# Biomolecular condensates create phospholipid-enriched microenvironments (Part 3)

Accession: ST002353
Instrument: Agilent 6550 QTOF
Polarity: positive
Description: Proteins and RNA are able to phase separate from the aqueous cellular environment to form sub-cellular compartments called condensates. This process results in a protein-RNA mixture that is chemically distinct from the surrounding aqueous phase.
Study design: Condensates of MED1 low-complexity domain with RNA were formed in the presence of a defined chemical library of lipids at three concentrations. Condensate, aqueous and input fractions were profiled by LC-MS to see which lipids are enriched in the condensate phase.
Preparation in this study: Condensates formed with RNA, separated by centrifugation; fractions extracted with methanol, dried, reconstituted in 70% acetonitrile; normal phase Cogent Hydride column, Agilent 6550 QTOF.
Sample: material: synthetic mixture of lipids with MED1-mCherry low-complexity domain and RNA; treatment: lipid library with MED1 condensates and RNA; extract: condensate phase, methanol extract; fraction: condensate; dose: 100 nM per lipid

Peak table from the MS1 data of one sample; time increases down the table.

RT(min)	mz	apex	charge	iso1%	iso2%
9.08	357.271	8.0e3	-	-	-
9.08	706.011	7.2e3	-	-	-
9.08	212.166	7.1e3	-	-	-
9.08	214.121	6.0e3	-	-	-
9.08	394.258	5.9e3	-	-	-
9.08	207.173	5.5e3	-	-	-
9.08	764.532	5.1e3	-	-	-
9.09	227.200	2.5e4	-	-	-
9.09	241.216	2.4e4	1	26	-
9.09	383.254	1.8e4	-	-	-
9.09	235.170	1.8e4	-	-	-
9.09	236.166	1.7e4	-	-	-
9.09	257.172	1.5e4	1	30	-
9.09	285.206	1.5e4	-	-	-
9.09	243.195	1.1e4	-	-	-
9.09	230.175	9.8e3	-	-	-
9.09	261.236	9.5e3	-	-	-
9.09	707.017	8.4e3	-	-	-
9.09	102.127	7.8e3	-	-	-
9.09	227.128	7.5e3	-	-	-
9.09	249.110	7.3e3	-	-	-
9.09	261.165	7.2e3	-	-	-
9.09	244.191	6.8e3	-	-	-
9.09	371.257	6.7e3	-	-	-
9.09	228.162	6.4e3	-	-	-
9.09	179.108	6.2e3	-	-	-
9.09	346.258	5.9e3	-	-	-
9.09	115.049	5.4e3	-	-	-
9.11	255.123	3.4e4	-	-	-
9.11	161.096	1.7e4	-	-	-
9.11	309.205	1.7e4	-	-	-
9.11	257.168	1.5e4	1	30	-
9.11	703.021	1.3e4	1	51	84
9.11	188.075	1.1e4	-	-	-
9.11	255.158	9.5e3	-	-	-
9.11	111.044	9.2e3	-	-	-
9.11	199.098	8.0e3	-	-	-
9.11	215.165	6.9e3	-	-	-
9.11	280.255	6.3e3	-	-	-
9.11	358.298	5.6e3	-	-	-
9.11	171.104	5.5e3	-	-	-
9.12	269.139	2.2e4	-	-	-
9.12	209.189	2.1e4	-	-	-
9.12	313.273	1.4e4	-	-	-
9.12	224.209	1.3e4	-	-	-
9.12	163.075	1.2e4	-	-	-
9.12	346.332	1.0e4	-	-	-
9.12	246.171	9.5e3	-	-	-
9.12	258.242	9.2e3	-	-	-
9.12	111.053	9.1e3	-	-	-
9.12	267.229	8.2e3	-	-	-
9.12	247.226	7.8e3	-	-	-
9.12	286.240	7.7e3	-	-	-
9.12	305.268	7.3e3	-	-	-
9.12	274.199	6.7e3	-	-	-
9.12	298.202	6.1e3	-	-	-
9.12	371.264	6.0e3	-	-	-
9.12	247.205	5.1e3	-	-	-
9.12	266.140	4.9e3	-	-	-
9.14	295.200	4.8e4	-	-	-
9.14	354.230	2.2e4	-	-	-
9.14	283.225	1.8e4	-	-	-
9.14	199.169	1.6e4	-	-	-
9.14	255.194	1.6e4	-	-	-
9.14	267.124	1.5e4	-	-	-
9.14	341.197	1.5e4	-	-	-
9.14	283.264	1.4e4	-	-	-
9.14	276.192	1.4e4	-	-	-
9.14	558.386	1.2e4	-	-	-
9.14	641.108	1.1e4	-	-	-
9.14	229.144	1.1e4	-	-	-
9.14	285.171	1.0e4	-	-	-
9.14	153.093	9.4e3	-	-	-
9.14	273.209	9.2e3	-	-	-
9.14	421.334	7.8e3	-	-	-
9.14	213.114	7.4e3	-	-	-
9.14	372.077	7.2e3	-	-	-
9.14	279.230	7.0e3	-	-	-
9.14	799.559	5.8e3	-	-	-
9.14	344.285	5.5e3	-	-	-
9.14	301.142	5.1e3	-	-	-
9.14	123.045	4.8e3	-	-	-
9.14	97.064	4.8e3	-	-	-
9.16	674.463	2.8e4	1	44	-
9.16	266.212	2.2e4	-	-	-
9.16	239.161	1.8e4	-	-	-
9.16	315.253	1.0e4	-	-	-
9.16	279.269	1.0e4	-	-	-
9.16	301.229	8.5e3	-	-	-
9.16	524.022	8.0e3	-	-	-
9.16	575.550	7.8e3	-	-	-
9.16	343.291	7.8e3	-	-	-
9.16	155.078	7.3e3	-	-	-
9.16	706.454	7.1e3	-	-	-
9.16	1045.038	6.8e3	-	-	-
9.16	218.136	6.2e3	-	-	-
9.16	275.122	6.1e3	-	-	-
9.16	278.260	6.1e3	-	-	-
9.16	372.318	6.0e3	-	-	-
9.16	268.163	6.0e3	-	-	-
